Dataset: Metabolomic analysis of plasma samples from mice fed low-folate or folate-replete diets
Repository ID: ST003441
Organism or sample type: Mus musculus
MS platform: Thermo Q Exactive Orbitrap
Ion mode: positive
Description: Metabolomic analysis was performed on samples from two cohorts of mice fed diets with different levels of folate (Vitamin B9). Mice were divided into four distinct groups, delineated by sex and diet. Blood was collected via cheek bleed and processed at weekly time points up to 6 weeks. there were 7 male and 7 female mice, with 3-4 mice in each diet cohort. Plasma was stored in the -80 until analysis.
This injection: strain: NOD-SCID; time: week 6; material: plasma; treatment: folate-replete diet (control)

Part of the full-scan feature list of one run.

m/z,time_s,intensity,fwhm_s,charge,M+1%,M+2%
542.321,1076,1.8e5,16,-,-,-
758.818,1076,1.7e5,7,-,-,-
356.913,1076,1.6e5,15,-,-,-
70.754,1076,1.4e5,10,-,-,-
72.758,1076,1.4e5,12,-,-,-
603.819,1077,1.1e6,13,-,-,-
539.847,1077,1.0e6,15,-,-,-
800.810,1077,9.8e5,14,-,-,-
678.768,1077,8.7e5,10,-,-,-
731.750,1077,8.7e5,10,-,-,-
707.810,1077,8.5e5,14,-,-,-
870.701,1077,6.1e5,10,-,-,-
729.792,1077,6.0e5,14,-,-,-
667.792,1077,5.9e5,14,-,-,-
950.737,1077,5.8e5,14,-,-,-
791.792,1077,5.5e5,14,-,-,-
813.774,1077,5.0e5,16,-,-,-
769.809,1077,4.4e5,12,-,-,-
917.765,1077,4.3e5,12,-,-,-
817.719,1077,3.9e5,8,-,-,-
700.766,1077,3.7e5,15,-,-,-
897.757,1077,3.7e5,15,-,-,-
793.763,1077,3.2e5,13,-,-,-
540.349,1077,2.8e5,10,-,-,-
824.764,1077,2.6e5,14,-,-,-
553.312,1077,2.5e5,15,-,-,-
708.311,1077,1.9e5,8,-,-,-
719.302,1077,1.5e5,13,-,-,-
193.081,1077,1.2e5,13,-,-,-
623.828,1078,1.1e6,14,-,-,-
665.819,1078,7.9e5,15,-,-,-
477.846,1078,7.3e5,13,-,-,-
687.800,1078,6.3e5,14,-,-,-
645.810,1078,6.0e5,13,-,-,-
718.801,1078,5.5e5,16,-,-,-
802.783,1078,5.1e5,12,-,-,-
919.734,1078,4.6e5,6,-,-,-
694.846,1078,4.1e5,17,-,-,-
855.764,1078,4.0e5,10,-,-,-
455.864,1078,3.7e5,10,-,-,-
848.717,1078,3.7e5,15,-,-,-
709.782,1078,3.4e5,18,-,-,-
674.836,1078,2.8e5,14,-,-,-
739.312,1078,2.6e5,12,-,-,-
877.747,1078,2.5e5,23,-,-,-
380.887,1078,2.3e5,10,-,-,-
509.348,1078,2.2e5,12,-,-,-
316.920,1078,1.6e5,10,-,-,-
214.028,1078,1.6e5,23,-,-,-
761.291,1078,1.4e5,8,-,-,-
213.110,1079,1.1e6,22,-,-,-
561.828,1079,1.1e6,16,-,-,-
171.099,1079,7.1e5,21,-,-,-
128.946,1079,7.0e5,17,-,-,-
464.857,1079,5.6e5,14,-,-,-
954.683,1079,4.7e5,17,-,-,-
780.801,1079,4.3e5,16,-,-,-
866.757,1079,3.7e5,13,-,-,-
235.013,1079,3.2e5,17,-,-,-
751.772,1079,3.2e5,15,-,-,-
895.783,1079,3.1e5,20,-,-,-
655.831,1079,3.0e5,16,-,-,-
910.721,1079,2.9e5,13,-,-,-
487.868,1079,2.7e5,13,-,-,-
214.149,1079,2.6e5,21,-,-,-
835.756,1079,2.1e5,16,-,-,-
859.709,1079,2.0e5,7,-,-,-
659.275,1079,2.0e5,16,-,-,-
358.917,1079,1.6e5,12,-,-,-
342.886,1081,8.3e5,17,-,-,-
248.931,1081,3.0e5,16,-,-,-
275.032,1081,2.9e5,20,-,-,-
762.763,1081,2.7e5,17,-,-,-
180.964,1081,2.4e5,33,-,-,-
655.330,1081,1.9e5,13,-,-,-
235.128,1081,1.7e5,20,-,-,-
559.855,1082,3.1e5,7,-,-,-
778.827,1082,2.9e5,7,-,-,-
436.356,1082,1.8e5,5,-,-,-
500.329,1082,1.7e5,9,-,-,-
317.997,1082,1.4e5,27,-,-,-
252.025,1083,5.7e5,28,-,-,-
784.734,1083,4.7e5,17,-,-,-
296.051,1083,4.6e5,28,-,-,-
128.937,1083,3.9e5,17,-,-,-
948.765,1083,3.8e5,17,-,-,-
888.738,1083,2.0e5,15,-,-,-
362.023,1086,1.6e5,13,-,-,-
123.055,1086,1.6e5,281,-,-,-
286.928,1086,1.5e5,12,-,-,-
250.177,1090,9.5e4,11,-,-,-
190.050,1090,8.9e4,14,-,-,-
130.159,1090,8.1e4,113,-,-,-
140.972,1091,1.9e5,37,-,-,-
73.065,1092,8.9e5,346,-,-,-
163.133,1092,1.1e5,59,-,-,-
316.188,1092,8.8e4,8,-,-,-
192.168,1093,2.0e5,377,-,-,-
257.935,1093,1.5e5,17,-,-,-
408.890,1093,1.4e5,14,-,-,-
